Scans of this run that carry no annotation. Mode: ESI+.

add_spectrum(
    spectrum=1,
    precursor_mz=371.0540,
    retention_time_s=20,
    mz=[59.059, 88.934, 111.044, 116.965, 129.048, 144.949, 147.058, 195.026, 232.973, 268.253, 293.995, 310.991, 328.990, 353.032],
    intensity=[13.2, 5.9, 6.6, 58.9, 38.9, 15.0, 3.8, 100.0, 21.4, 91.7, 5.3, 8.2, 33.9, 5.8]
)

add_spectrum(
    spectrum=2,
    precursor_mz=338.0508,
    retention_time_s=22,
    mz=[71.038, 73.036, 88.065, 90.061, 105.089, 124.040, 177.042, 179.041, 196.069, 230.039, 230.054, 232.046, 285.047],
    intensity=[20.7, 4.9, 19.4, 4.6, 2.9, 2.8, 100.0, 93.2, 4.3, 2.3, 4.6, 8.6, 14.0]
)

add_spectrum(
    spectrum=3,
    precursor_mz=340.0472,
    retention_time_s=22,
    mz=[71.036, 71.040, 71.049, 73.036, 88.067, 90.062, 107.086, 126.038, 176.043, 176.068, 177.042, 179.040, 181.042, 196.064, 232.042, 281.881, 287.039, 304.035],
    intensity=[4.1, 6.5, 3.8, 6.7, 13.8, 8.0, 4.1, 8.9, 9.2, 15.6, 32.1, 100.0, 31.3, 5.6, 4.5, 3.3, 16.2, 6.9]
)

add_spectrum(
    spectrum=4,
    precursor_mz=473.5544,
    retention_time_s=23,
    mz=[114.890, 201.932, 288.770, 418.659, 429.196, 429.215],
    intensity=[13.1, 17.4, 41.5, 100.0, 25.3, 50.6]
)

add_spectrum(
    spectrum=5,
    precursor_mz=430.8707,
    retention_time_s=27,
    mz=[136.940, 234.918, 332.895, 430.869],
    intensity=[92.0, 100.0, 72.3, 9.6]
)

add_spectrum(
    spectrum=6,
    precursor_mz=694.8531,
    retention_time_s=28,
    mz=[136.938, 176.878, 218.944, 234.917, 316.920, 318.924, 332.894, 334.889, 340.878, 401.022, 416.893, 496.894, 498.904, 514.888, 536.846, 596.869, 634.806, 694.854],
    intensity=[40.6, 22.7, 21.6, 38.6, 58.8, 35.9, 51.3, 23.8, 26.6, 22.9, 35.0, 27.9, 25.6, 26.9, 22.2, 100.0, 33.1, 62.7]
)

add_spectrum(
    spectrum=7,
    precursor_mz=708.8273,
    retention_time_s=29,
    mz=[136.940, 176.876, 218.946, 234.916, 316.920, 332.894, 370.868, 414.895, 414.935, 430.871, 512.871, 513.045, 528.845, 528.870, 610.762, 610.851, 648.816, 708.830],
    intensity=[23.6, 3.4, 17.6, 60.8, 51.3, 61.2, 4.9, 21.2, 6.6, 14.4, 76.2, 3.3, 12.7, 4.6, 6.2, 100.0, 3.7, 54.8]
)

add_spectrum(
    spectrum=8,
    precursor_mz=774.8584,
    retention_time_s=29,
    mz=[136.941, 218.942, 234.917, 308.859, 316.920, 332.891, 332.908, 382.797, 398.936, 480.936, 496.901, 578.725, 578.900, 594.874, 676.712, 676.870, 676.897, 774.852],
    intensity=[28.8, 27.4, 30.7, 33.0, 81.3, 24.0, 12.6, 17.1, 16.2, 30.2, 71.9, 33.1, 19.6, 56.9, 22.8, 48.8, 19.1, 100.0]
)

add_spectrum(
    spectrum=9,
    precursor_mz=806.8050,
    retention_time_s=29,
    mz=[136.938, 218.943, 234.917, 316.914, 316.929, 332.899, 414.892, 430.880, 512.875, 528.850, 550.793, 610.854, 626.829, 633.589, 708.784, 708.838, 746.701, 806.816],
    intensity=[20.5, 9.5, 57.2, 28.2, 25.5, 73.8, 27.4, 10.9, 65.0, 10.7, 11.0, 70.9, 64.7, 11.8, 14.0, 40.4, 9.6, 100.0]
)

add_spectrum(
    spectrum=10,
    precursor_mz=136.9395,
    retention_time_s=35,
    mz=[136.941, 137.029, 137.047, 137.063, 137.095, 137.106],
    intensity=[100.0, 16.0, 49.0, 13.3, 8.0, 5.3]
)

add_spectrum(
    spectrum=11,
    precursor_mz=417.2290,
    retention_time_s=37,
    mz=[91.056, 115.053, 118.075, 119.085, 120.088, 121.092, 123.104, 133.065, 135.081, 136.083, 137.090, 399.208],
    intensity=[2.3, 2.3, 2.8, 100.0, 62.1, 19.1, 2.0, 2.1, 4.9, 4.1, 2.2, 2.5]
)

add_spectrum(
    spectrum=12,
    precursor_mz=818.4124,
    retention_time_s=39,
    mz=[119.085, 135.080, 281.137, 369.167, 387.183, 397.205, 404.208, 415.211, 432.236, 454.164, 455.161, 633.566],
    intensity=[12.3, 2.3, 4.7, 2.8, 24.1, 3.0, 14.2, 100.0, 42.4, 5.1, 2.7, 6.8]
)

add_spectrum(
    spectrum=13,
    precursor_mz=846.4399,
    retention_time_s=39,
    mz=[119.086, 135.080, 281.138, 415.210, 432.236, 846.438],
    intensity=[12.2, 3.6, 7.5, 100.0, 42.9, 16.9]
)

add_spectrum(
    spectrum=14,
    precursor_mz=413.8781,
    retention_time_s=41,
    mz=[86.029, 95.085, 146.873, 163.102, 219.173, 232.982, 250.992, 267.122, 285.135, 293.999, 323.188, 330.918, 341.198, 397.061, 397.257],
    intensity=[8.8, 12.4, 3.9, 8.1, 18.8, 24.3, 10.1, 100.0, 24.2, 19.1, 51.4, 34.7, 47.0, 11.1, 6.3]
)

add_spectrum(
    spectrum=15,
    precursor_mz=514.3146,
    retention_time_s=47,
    mz=[55.057, 83.087, 100.114, 119.087, 135.081, 281.138, 415.212, 512.675, 514.316],
    intensity=[1.7, 4.2, 41.7, 19.6, 4.7, 3.6, 34.5, 1.4, 100.0]
)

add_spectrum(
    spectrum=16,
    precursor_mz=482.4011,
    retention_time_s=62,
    mz=[89.060, 100.111, 133.085, 177.110, 195.035, 208.029, 223.063, 239.150, 283.174, 299.076, 422.214, 438.111, 441.285, 447.368, 464.311, 465.366, 465.383, 482.401],
    intensity=[10.9, 2.2, 12.7, 6.3, 5.7, 2.2, 3.4, 2.3, 56.6, 1.9, 6.9, 3.1, 2.4, 3.2, 2.4, 14.7, 10.7, 100.0]
)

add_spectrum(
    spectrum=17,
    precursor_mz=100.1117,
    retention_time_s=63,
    mz=[55.057, 83.087, 100.114],
    intensity=[100.0, 73.8, 55.1]
)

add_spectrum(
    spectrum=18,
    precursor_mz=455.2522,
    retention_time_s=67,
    mz=[59.063, 263.138, 283.281, 314.244, 420.281, 455.254],
    intensity=[66.8, 1.9, 3.3, 2.1, 2.8, 100.0]
)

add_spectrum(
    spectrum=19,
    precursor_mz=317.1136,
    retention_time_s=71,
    mz=[85.097, 95.085, 98.974, 196.919, 196.953, 214.951, 256.964, 257.100, 264.238, 274.969, 281.243, 282.251, 317.117],
    intensity=[1.5, 1.6, 2.4, 18.9, 17.6, 1.2, 43.7, 1.3, 2.6, 2.7, 12.2, 8.8, 100.0]
)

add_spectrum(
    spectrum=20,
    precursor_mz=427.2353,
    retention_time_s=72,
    mz=[59.062, 59.067, 62.062, 100.113, 101.069, 101.115, 259.979, 286.239, 286.252, 324.331, 337.863],
    intensity=[67.5, 12.1, 12.4, 19.1, 23.8, 38.5, 50.8, 100.0, 86.7, 85.2, 29.0]
)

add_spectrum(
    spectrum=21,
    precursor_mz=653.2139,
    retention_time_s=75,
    mz=[59.063, 119.090, 532.931, 532.990, 593.137, 653.213],
    intensity=[20.9, 0.9, 2.9, 2.9, 2.0, 100.0]
)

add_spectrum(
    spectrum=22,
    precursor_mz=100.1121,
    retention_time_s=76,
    mz=[53.041, 55.057, 83.087, 100.114],
    intensity=[4.6, 100.0, 73.3, 60.2]
)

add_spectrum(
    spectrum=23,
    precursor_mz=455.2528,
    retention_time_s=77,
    mz=[59.063, 312.258, 335.055, 455.252],
    intensity=[88.5, 3.6, 3.7, 100.0]
)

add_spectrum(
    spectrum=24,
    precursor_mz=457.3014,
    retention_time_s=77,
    mz=[59.063, 133.102, 135.088, 161.131, 232.987, 256.970, 293.022, 323.224, 370.335, 377.001, 396.983, 397.003, 399.237, 399.252, 399.323, 399.341, 457.302],
    intensity=[34.5, 1.4, 1.9, 4.8, 1.8, 1.3, 5.5, 2.2, 3.1, 0.8, 2.0, 0.8, 1.5, 5.6, 5.8, 6.0, 100.0]
)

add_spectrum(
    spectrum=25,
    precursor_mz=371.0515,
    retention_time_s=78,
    mz=[59.063, 59.070, 83.048, 85.033, 116.966, 159.018, 195.036, 268.270, 279.225, 310.997, 353.273, 371.054],
    intensity=[34.3, 8.2, 6.0, 4.1, 19.1, 27.0, 38.0, 27.1, 11.0, 7.8, 16.6, 100.0]
)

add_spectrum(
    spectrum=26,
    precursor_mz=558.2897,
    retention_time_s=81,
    mz=[86.096, 162.955, 223.072, 319.194, 396.280, 437.180, 444.979, 499.224, 502.248, 558.292],
    intensity=[0.7, 1.9, 2.2, 11.4, 1.5, 5.4, 1.2, 16.4, 4.2, 100.0]
)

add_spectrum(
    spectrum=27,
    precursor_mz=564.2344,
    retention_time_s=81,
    mz=[119.085, 133.064, 179.981, 191.148, 195.032, 279.108, 279.131, 367.188, 370.296, 413.178, 413.198, 503.180, 547.257],
    intensity=[2.9, 20.4, 3.6, 3.7, 14.9, 3.0, 7.4, 3.4, 12.0, 3.6, 23.2, 100.0, 8.3]
)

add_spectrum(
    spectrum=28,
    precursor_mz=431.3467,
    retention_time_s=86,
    mz=[59.063, 116.970, 195.037, 237.083, 431.346],
    intensity=[83.6, 3.9, 12.6, 14.4, 100.0]
)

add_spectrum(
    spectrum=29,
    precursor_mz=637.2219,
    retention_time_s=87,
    mz=[59.063, 178.115, 248.211, 291.228, 336.250, 517.247, 523.943, 564.351, 595.390, 601.211, 620.425, 620.461, 637.218],
    intensity=[13.4, 0.6, 0.9, 1.0, 0.8, 1.0, 0.6, 0.7, 1.4, 0.7, 4.7, 0.7, 100.0]
)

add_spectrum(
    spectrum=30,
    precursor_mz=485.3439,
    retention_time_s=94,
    mz=[88.091, 133.091, 177.112, 273.215, 291.221, 359.207, 367.195, 425.148, 425.177, 425.355, 485.343],
    intensity=[1.6, 18.2, 9.3, 2.9, 12.0, 26.6, 3.4, 46.5, 25.3, 14.5, 100.0]
)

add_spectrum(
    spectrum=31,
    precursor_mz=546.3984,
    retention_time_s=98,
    mz=[71.087, 89.061, 104.107, 121.064, 133.085, 165.091, 177.111, 184.073, 209.119, 217.014, 221.137, 247.204, 291.229, 335.257, 403.236, 528.345, 529.373, 546.397],
    intensity=[1.0, 2.1, 1.0, 1.8, 3.3, 2.1, 2.2, 11.5, 1.3, 0.8, 1.0, 3.6, 6.2, 2.3, 7.8, 2.3, 32.0, 100.0]
)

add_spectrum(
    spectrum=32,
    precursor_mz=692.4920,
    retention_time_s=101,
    mz=[133.084, 177.117, 184.072, 261.222, 303.283, 305.251, 349.272, 497.330, 497.353, 497.374, 498.346, 518.319, 528.319, 577.512, 589.181, 632.284, 675.458, 692.489],
    intensity=[3.3, 3.4, 2.6, 3.0, 2.3, 2.1, 3.9, 4.7, 2.0, 2.5, 13.9, 11.0, 4.0, 8.3, 2.7, 2.5, 12.0, 100.0]
)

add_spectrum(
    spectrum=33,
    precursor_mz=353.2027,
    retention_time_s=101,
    mz=[146.872, 148.888, 195.034, 232.981, 293.002, 293.180, 294.178, 311.022, 311.189],
    intensity=[4.0, 7.0, 3.0, 15.6, 13.6, 100.0, 3.2, 2.5, 9.3]
)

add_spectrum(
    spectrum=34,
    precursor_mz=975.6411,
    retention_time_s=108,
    mz=[184.073, 478.328, 496.338, 522.351, 975.633],
    intensity=[4.2, 3.3, 100.0, 19.9, 37.3]
)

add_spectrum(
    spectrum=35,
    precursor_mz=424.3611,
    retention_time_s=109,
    mz=[85.031, 89.061, 133.086, 151.098, 177.113, 195.123, 239.150, 407.336],
    intensity=[3.8, 15.4, 26.4, 2.5, 6.9, 3.8, 100.0, 47.8]
)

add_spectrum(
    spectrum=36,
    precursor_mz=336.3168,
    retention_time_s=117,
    mz=[57.072, 81.071, 89.061, 133.088, 151.097, 195.041, 237.088, 301.289, 319.289, 336.318],
    intensity=[2.6, 2.8, 23.9, 11.7, 100.0, 3.1, 2.0, 5.9, 48.1, 50.6]
)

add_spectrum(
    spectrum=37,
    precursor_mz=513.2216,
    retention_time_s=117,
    mz=[146.873, 148.889, 184.076, 185.074, 186.077, 195.038, 232.983, 251.000, 317.185, 319.191, 319.250, 337.210, 383.269, 411.128, 457.190, 473.287, 495.314, 513.221],
    intensity=[1.7, 3.1, 5.4, 1.1, 2.7, 9.8, 22.5, 3.5, 1.3, 11.2, 0.7, 2.4, 3.9, 1.1, 2.0, 1.2, 2.9, 100.0]
)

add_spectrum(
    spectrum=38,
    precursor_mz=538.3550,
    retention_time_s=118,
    mz=[59.064, 100.113, 184.073, 281.055, 319.200, 339.289, 344.192, 438.286, 439.249, 457.218, 462.305, 477.188, 478.183, 479.192, 480.336, 497.284, 521.180, 538.357],
    intensity=[8.0, 5.6, 7.7, 3.1, 4.8, 8.8, 6.8, 2.2, 6.2, 2.8, 7.6, 3.4, 26.2, 2.8, 64.7, 4.8, 5.3, 100.0]
)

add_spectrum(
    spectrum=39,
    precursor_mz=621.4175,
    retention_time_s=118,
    mz=[104.108, 184.072, 319.196, 341.184, 367.282, 368.289, 385.288, 426.354, 427.359, 481.306, 502.234, 504.344, 522.353, 523.330, 561.303, 612.873, 619.434, 621.415],
    intensity=[1.0, 3.2, 4.7, 6.5, 1.0, 0.8, 0.9, 5.9, 28.1, 1.2, 1.2, 1.4, 30.0, 0.8, 1.0, 0.9, 0.8, 100.0]
)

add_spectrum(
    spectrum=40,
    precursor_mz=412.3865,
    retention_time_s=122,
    mz=[59.063, 83.086, 85.030, 100.113, 146.879, 148.887, 217.019, 218.021, 232.981, 250.995, 293.002, 324.340, 352.034, 352.051, 352.319, 353.234, 412.388],
    intensity=[75.6, 2.0, 2.4, 32.0, 1.6, 4.8, 10.6, 13.9, 13.4, 3.1, 14.1, 3.8, 2.1, 2.9, 3.8, 2.3, 100.0]
)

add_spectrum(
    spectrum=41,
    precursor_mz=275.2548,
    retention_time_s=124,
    mz=[59.061, 98.977, 107.083, 112.989, 113.952, 131.959, 145.099, 154.933, 154.976, 157.014, 162.942, 173.972, 184.076, 215.010, 215.039, 217.016, 256.963, 275.253],
    intensity=[12.1, 36.3, 10.9, 14.0, 84.3, 18.7, 15.9, 9.8, 100.0, 13.2, 28.0, 10.4, 25.0, 30.9, 27.0, 44.0, 95.7, 63.4]
)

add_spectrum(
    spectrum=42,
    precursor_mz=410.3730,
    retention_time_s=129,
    mz=[59.063, 113.135, 115.077, 149.024, 167.030, 261.151, 324.374, 352.318, 375.315, 393.228, 393.266, 393.324, 410.372],
    intensity=[42.1, 1.0, 1.1, 16.5, 2.9, 1.1, 1.0, 1.6, 1.2, 5.5, 1.1, 1.1, 100.0]
)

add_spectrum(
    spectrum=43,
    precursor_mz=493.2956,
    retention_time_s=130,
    mz=[59.063, 100.114, 184.074, 192.954, 239.000, 252.051, 307.113, 308.110, 363.160, 364.172, 471.792, 476.309, 493.296],
    intensity=[3.4, 6.6, 24.0, 16.9, 3.4, 26.3, 23.3, 11.6, 8.4, 59.1, 19.2, 48.2, 100.0]
)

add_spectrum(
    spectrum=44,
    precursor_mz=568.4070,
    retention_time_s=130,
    mz=[104.107, 184.074, 374.307, 492.341, 510.353, 568.406],
    intensity=[3.0, 10.9, 4.8, 5.1, 100.0, 9.4]
)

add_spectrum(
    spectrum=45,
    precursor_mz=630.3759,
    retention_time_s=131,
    mz=[83.087, 100.114, 119.087, 133.065, 235.148, 263.128, 307.118, 397.200, 411.180, 531.272, 628.358, 630.375],
    intensity=[1.4, 14.1, 13.7, 3.4, 1.1, 6.3, 2.5, 8.4, 3.7, 43.8, 1.5, 100.0]
)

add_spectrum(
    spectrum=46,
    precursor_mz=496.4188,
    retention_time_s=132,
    mz=[89.061, 104.108, 116.967, 125.001, 134.977, 184.073, 195.036, 198.052, 216.063, 217.020, 283.175, 292.299, 310.310, 390.276, 446.298, 464.312, 478.326, 479.393],
    intensity=[2.1, 7.3, 6.9, 3.3, 2.5, 39.0, 63.9, 3.4, 11.5, 3.9, 11.6, 24.7, 12.8, 3.0, 8.9, 100.0, 15.7, 5.0]
)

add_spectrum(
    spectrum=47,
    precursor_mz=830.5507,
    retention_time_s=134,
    mz=[119.086, 252.262, 282.278, 300.289, 411.188, 486.304, 490.188, 531.269, 532.331, 533.269, 548.298, 574.420, 574.452, 636.412, 769.431, 769.462, 827.846, 830.552],
    intensity=[1.7, 3.1, 39.5, 25.9, 1.7, 2.6, 1.9, 11.9, 4.8, 1.9, 4.6, 3.3, 4.5, 5.1, 7.4, 3.6, 2.4, 100.0]
)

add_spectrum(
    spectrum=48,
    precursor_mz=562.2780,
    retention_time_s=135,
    mz=[161.964, 235.998, 441.207, 459.216, 502.260],
    intensity=[5.1, 3.3, 93.0, 10.5, 100.0]
)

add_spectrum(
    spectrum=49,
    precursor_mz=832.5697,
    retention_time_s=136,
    mz=[119.086, 266.287, 284.294, 301.348, 302.305, 355.071, 464.329, 531.274, 553.232, 553.254, 554.249, 554.272, 832.565],
    intensity=[0.7, 1.0, 10.0, 1.0, 37.4, 1.2, 0.7, 8.1, 1.0, 1.7, 1.6, 0.8, 100.0]
)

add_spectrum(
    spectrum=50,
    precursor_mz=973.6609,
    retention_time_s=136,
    mz=[443.342, 448.228, 464.314, 465.307, 465.324, 508.267, 509.280, 510.355, 717.289, 973.656],
    intensity=[4.9, 2.1, 2.4, 2.0, 2.4, 3.3, 5.8, 100.0, 2.6, 31.2]
)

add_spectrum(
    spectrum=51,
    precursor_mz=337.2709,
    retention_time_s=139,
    mz=[59.065, 97.105, 107.090, 201.045, 216.953, 238.092, 279.093, 296.196, 337.275],
    intensity=[20.9, 14.4, 2.2, 8.9, 6.2, 9.7, 100.0, 12.6, 77.3]
)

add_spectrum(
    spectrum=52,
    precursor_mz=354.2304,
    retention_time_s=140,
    mz=[59.051, 88.075, 100.114, 103.075, 103.085, 133.099, 147.120, 148.886, 175.133, 287.236, 293.998, 294.262, 295.194, 313.203, 319.264, 319.287, 337.298, 354.226],
    intensity=[5.8, 3.5, 11.3, 18.4, 3.8, 5.8, 4.5, 4.6, 4.8, 6.4, 4.3, 4.3, 100.0, 15.5, 4.5, 4.5, 13.8, 37.8]
)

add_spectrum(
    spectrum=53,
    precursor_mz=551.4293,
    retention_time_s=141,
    mz=[119.085, 120.089, 133.064, 134.067, 135.081, 237.167, 238.165, 279.123, 292.302, 295.197, 309.131, 313.205, 400.224, 464.315, 491.218, 491.250, 534.285, 551.437],
    intensity=[32.4, 10.2, 6.6, 4.5, 5.2, 9.8, 7.4, 9.1, 7.0, 57.2, 11.9, 5.5, 11.3, 31.3, 10.1, 7.8, 100.0, 52.1]
)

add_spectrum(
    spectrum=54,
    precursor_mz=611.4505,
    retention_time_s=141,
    mz=[232.988, 281.185, 295.195, 313.203, 355.217, 355.244, 417.172, 459.215, 483.293, 489.220, 490.223, 491.219, 514.134, 524.378, 551.268, 551.432, 569.438, 611.445],
    intensity=[4.0, 3.3, 100.0, 16.2, 9.6, 2.5, 2.7, 3.5, 9.8, 3.7, 3.7, 6.6, 3.0, 3.8, 3.9, 86.7, 5.9, 23.3]
)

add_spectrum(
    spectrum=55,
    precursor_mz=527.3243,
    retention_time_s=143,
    mz=[89.059, 116.970, 133.084, 134.980, 184.075, 185.076, 186.073, 187.089, 195.035, 327.200, 328.212, 342.306, 510.184, 510.205, 510.399, 527.330],
    intensity=[4.3, 10.9, 3.3, 4.5, 11.3, 6.5, 3.9, 2.4, 100.0, 12.3, 5.8, 4.1, 5.8, 6.2, 5.7, 19.5]
)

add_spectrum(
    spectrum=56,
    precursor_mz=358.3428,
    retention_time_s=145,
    mz=[59.063, 152.063, 165.071, 167.087, 196.916, 215.025, 228.095, 229.038, 247.052, 251.046, 256.964, 340.002, 341.093, 341.225, 358.343],
    intensity=[100.0, 5.5, 3.3, 2.4, 2.5, 3.1, 2.4, 3.7, 2.2, 2.4, 24.6, 2.2, 92.5, 2.4, 34.4]
)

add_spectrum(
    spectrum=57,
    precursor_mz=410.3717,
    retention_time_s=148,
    mz=[57.073, 59.063, 71.088, 113.132, 115.077, 149.024, 155.119, 167.034, 261.149, 279.157, 321.213, 322.309, 328.232, 336.188, 392.331, 393.225, 393.318, 410.372],
    intensity=[2.7, 25.2, 2.9, 3.9, 3.3, 100.0, 7.2, 9.1, 11.1, 8.4, 5.3, 2.5, 5.5, 2.5, 3.5, 29.4, 3.6, 73.7]
)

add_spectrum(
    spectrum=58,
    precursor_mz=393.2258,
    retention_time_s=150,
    mz=[71.085, 100.112, 100.117, 100.122, 115.079, 149.024, 167.032, 195.037, 199.021, 217.018, 287.893, 320.304, 333.134, 333.282, 337.326, 358.302],
    intensity=[4.8, 7.2, 2.9, 2.9, 9.2, 100.0, 13.0, 18.7, 2.0, 30.9, 4.9, 12.8, 2.6, 5.2, 56.1, 22.6]
)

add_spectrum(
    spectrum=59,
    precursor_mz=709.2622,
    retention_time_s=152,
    mz=[232.982, 321.210, 324.905, 342.918, 427.011, 445.025, 543.336, 651.435, 709.266],
    intensity=[6.6, 2.0, 13.5, 3.5, 100.0, 11.7, 2.2, 2.6, 90.0]
)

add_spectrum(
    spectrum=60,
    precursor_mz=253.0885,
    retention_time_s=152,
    mz=[59.063, 88.937, 114.952, 116.968, 134.979, 152.989, 195.036, 253.090],
    intensity=[38.2, 3.5, 2.6, 66.1, 6.6, 2.5, 100.0, 9.0]
)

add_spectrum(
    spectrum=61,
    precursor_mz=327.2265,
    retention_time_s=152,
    mz=[62.063, 98.988, 152.061, 187.032, 215.025, 251.047, 309.304, 310.283, 327.226],
    intensity=[1.8, 1.2, 1.2, 0.6, 4.0, 3.8, 0.5, 1.1, 100.0]
)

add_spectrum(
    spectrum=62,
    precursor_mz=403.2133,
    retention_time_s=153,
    mz=[149.041, 195.034, 284.262, 321.212, 321.230, 343.151, 343.199, 361.203, 403.210],
    intensity=[0.9, 1.0, 2.4, 4.5, 1.9, 0.7, 14.7, 1.4, 100.0]
)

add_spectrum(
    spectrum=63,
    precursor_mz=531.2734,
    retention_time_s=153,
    mz=[104.105, 105.108, 119.086, 124.999, 133.069, 184.063, 184.078, 341.304, 348.332, 397.196, 411.173, 445.859, 471.294, 471.320, 472.284, 472.299, 513.309, 531.267],
    intensity=[9.3, 6.2, 29.2, 4.5, 8.6, 10.6, 18.7, 9.4, 7.6, 21.6, 2.1, 6.4, 4.4, 9.9, 17.6, 33.4, 2.3, 100.0]
)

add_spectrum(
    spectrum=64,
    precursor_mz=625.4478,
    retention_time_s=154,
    mz=[184.072, 185.078, 232.985, 343.201, 371.222, 437.328, 453.295, 524.375, 525.380, 526.377, 563.312, 565.253, 565.290, 625.441],
    intensity=[1.1, 0.7, 0.5, 9.7, 3.5, 0.5, 1.5, 0.8, 2.4, 7.0, 3.4, 14.8, 1.7, 100.0]
)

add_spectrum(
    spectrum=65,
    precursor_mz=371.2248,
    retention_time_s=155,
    mz=[59.063, 62.062, 73.049, 116.969, 134.978, 181.054, 193.057, 195.036, 219.222, 221.085, 268.264, 268.938, 310.994, 326.307, 353.055, 354.339, 355.059, 371.228],
    intensity=[6.1, 1.4, 1.5, 9.6, 1.4, 1.6, 1.2, 16.0, 1.3, 2.4, 4.3, 1.4, 3.9, 13.3, 5.0, 10.2, 3.3, 100.0]
)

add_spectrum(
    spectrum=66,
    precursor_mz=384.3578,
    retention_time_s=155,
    mz=[59.063, 83.089, 109.104, 116.970, 149.024, 175.130, 221.083, 260.899, 285.033, 288.929, 324.214, 366.311, 367.291, 367.322, 384.353],
    intensity=[88.1, 1.8, 2.8, 3.6, 7.8, 3.6, 4.0, 2.2, 3.4, 13.7, 2.4, 12.9, 2.6, 3.9, 100.0]
)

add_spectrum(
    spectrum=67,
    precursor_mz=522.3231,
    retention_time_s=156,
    mz=[86.098, 104.109, 136.935, 184.074, 195.031, 195.053, 196.048, 197.040, 239.001, 328.231, 459.204, 459.220, 459.230, 477.238, 491.789, 500.800, 505.322, 506.377],
    intensity=[12.6, 12.0, 14.0, 100.0, 28.9, 6.7, 16.7, 10.1, 24.6, 5.8, 5.1, 15.4, 10.2, 13.9, 51.3, 21.4, 10.8, 14.3]
)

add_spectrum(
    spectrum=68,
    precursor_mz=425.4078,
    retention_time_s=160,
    mz=[55.056, 59.064, 83.091, 100.113, 134.089, 149.033, 239.149, 305.231, 309.284, 326.296, 326.310, 408.341, 425.408],
    intensity=[3.6, 21.3, 8.2, 100.0, 7.5, 6.0, 7.6, 2.8, 11.5, 8.8, 53.4, 6.6, 90.2]
)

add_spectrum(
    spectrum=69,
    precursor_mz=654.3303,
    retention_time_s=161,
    mz=[337.023, 393.085, 469.115, 525.178, 581.239, 637.300, 654.327],
    intensity=[4.4, 5.4, 3.2, 15.3, 42.7, 100.0, 14.4]
)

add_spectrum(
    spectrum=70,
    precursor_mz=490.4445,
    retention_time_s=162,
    mz=[83.086, 98.979, 100.113, 195.122, 295.179, 295.195, 296.196, 310.209, 314.207, 318.327, 370.235, 429.239, 429.258, 430.225, 430.253, 490.443],
    intensity=[3.6, 2.2, 30.9, 6.3, 4.9, 23.0, 46.2, 7.5, 3.0, 2.0, 9.8, 3.5, 15.2, 2.9, 78.7, 100.0]
)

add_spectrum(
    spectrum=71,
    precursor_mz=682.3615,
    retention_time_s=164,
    mz=[337.017, 350.754, 393.082, 469.121, 516.398, 525.186, 581.241, 637.306, 680.165, 682.360],
    intensity=[1.5, 1.5, 0.8, 0.6, 0.8, 2.6, 11.8, 17.9, 0.6, 100.0]
)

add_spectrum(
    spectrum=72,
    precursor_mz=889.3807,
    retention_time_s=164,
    mz=[59.063, 195.036, 253.089, 559.155, 695.354, 695.388, 827.475, 889.370],
    intensity=[6.4, 33.6, 100.0, 3.1, 29.2, 3.2, 2.5, 22.2]
)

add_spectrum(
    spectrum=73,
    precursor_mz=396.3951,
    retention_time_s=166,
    mz=[70.067, 71.087, 101.058, 113.133, 119.072, 149.023, 261.147, 308.291, 310.311, 310.325, 336.290, 337.298, 338.289, 339.333, 353.352, 379.210, 379.241, 396.394],
    intensity=[12.6, 5.9, 11.7, 5.2, 6.2, 90.9, 6.6, 8.8, 16.4, 5.9, 10.9, 5.2, 4.8, 7.9, 27.2, 34.7, 5.6, 100.0]
)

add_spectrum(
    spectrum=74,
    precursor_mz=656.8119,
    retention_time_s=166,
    mz=[331.287, 337.021, 393.083, 394.088, 395.093, 471.127, 526.189, 527.185, 581.238, 582.247, 583.247, 584.247, 637.306, 638.307, 639.310, 640.314, 654.332, 656.806],
    intensity=[4.0, 2.0, 2.2, 2.2, 2.7, 2.1, 5.7, 10.3, 7.6, 12.4, 42.7, 3.5, 16.6, 2.4, 100.0, 7.5, 2.4, 2.9]
)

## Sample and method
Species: Mus musculus
Run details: treatment: high-fat diet (54% kcal lard); strain: BL6 (C57BL/6J); time: 36 weeks of age; genotype: db/+ heterozygote; method: QTOF positive mode; material: sciatic nerve
Data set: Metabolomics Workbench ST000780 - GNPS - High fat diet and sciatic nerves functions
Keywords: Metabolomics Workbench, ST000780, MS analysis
